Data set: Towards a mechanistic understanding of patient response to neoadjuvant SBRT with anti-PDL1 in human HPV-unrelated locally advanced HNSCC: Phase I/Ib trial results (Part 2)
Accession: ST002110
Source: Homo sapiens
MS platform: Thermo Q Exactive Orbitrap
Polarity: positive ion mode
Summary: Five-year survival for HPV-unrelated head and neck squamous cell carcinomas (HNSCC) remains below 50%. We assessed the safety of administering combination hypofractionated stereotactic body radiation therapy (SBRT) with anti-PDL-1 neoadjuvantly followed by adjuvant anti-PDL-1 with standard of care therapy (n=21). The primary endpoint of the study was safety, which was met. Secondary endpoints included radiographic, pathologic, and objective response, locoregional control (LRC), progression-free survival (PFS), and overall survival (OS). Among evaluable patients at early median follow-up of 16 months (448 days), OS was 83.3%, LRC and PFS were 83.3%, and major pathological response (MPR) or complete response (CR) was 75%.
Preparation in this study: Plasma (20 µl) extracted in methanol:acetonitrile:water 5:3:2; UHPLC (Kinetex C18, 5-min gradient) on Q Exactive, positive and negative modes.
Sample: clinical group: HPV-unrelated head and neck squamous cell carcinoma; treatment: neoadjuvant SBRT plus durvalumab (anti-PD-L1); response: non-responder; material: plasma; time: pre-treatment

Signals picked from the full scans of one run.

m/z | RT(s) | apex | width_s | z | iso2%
157.086 | 47 | 2.8e4 | 2 | - | -
86.060 | 47 | 2.9e5 | 3 | - | -
661.085 | 47 | 9.2e4 | 8 | - | -
147.030 | 47 | 6.3e4 | 4 | - | -
205.086 | 47 | 5.2e4 | 10 | - | -
112.518 | 47 | 4.2e4 | 3 | - | -
131.118 | 47 | 3.6e4 | 3 | - | -
370.999 | 47 | 1.9e5 | 8 | - | -
384.993 | 47 | 1.1e5 | 7 | - | -
210.009 | 47 | 1.0e5 | 11 | - | -
119.049 | 47 | 7.7e4 | 1 | - | -
368.994 | 47 | 6.6e4 | 3 | - | -
135.101 | 47 | 4.8e4 | 3 | - | -
152.054 | 47 | 4.7e4 | 1 | - | -
609.146 | 48 | 1.8e5 | 5 | - | -
132.060 | 48 | 1.1e5 | 1 | - | -
151.062 | 48 | 6.3e4 | 2 | - | -
129.102 | 48 | 6.0e4 | 6 | - | -
153.033 | 48 | 5.6e4 | 4 | - | -
140.068 | 48 | 4.4e4 | 3 | - | -
190.049 | 48 | 4.3e4 | 6 | - | -
176.055 | 48 | 4.2e4 | 21 | - | -
163.075 | 48 | 3.4e4 | 14 | - | -
132.983 | 48 | 3.3e4 | 4 | - | -
94.045 | 48 | 3.0e5 | 9 | - | -
175.031 | 48 | 1.7e5 | 7 | - | -
135.003 | 48 | 1.2e5 | 3 | - | -
158.037 | 48 | 1.1e5 | 3 | - | -
192.050 | 48 | 1.0e5 | 10 | - | -
636.104 | 48 | 9.4e4 | 7 | - | -
647.102 | 48 | 8.7e4 | 9 | - | -
901.235 | 48 | 8.7e4 | 3 | - | -
72.044 | 48 | 7.3e4 | 7 | - | -
933.197 | 48 | 7.3e4 | 5 | - | -
386.990 | 48 | 7.1e4 | 7 | - | -
140.082 | 48 | 5.4e4 | 18 | - | -
128.118 | 48 | 5.1e4 | 2 | - | -
649.098 | 48 | 4.7e4 | 5 | - | -
122.060 | 48 | 3.6e4 | 2 | - | -
249.096 | 48 | 3.4e4 | 2 | - | -
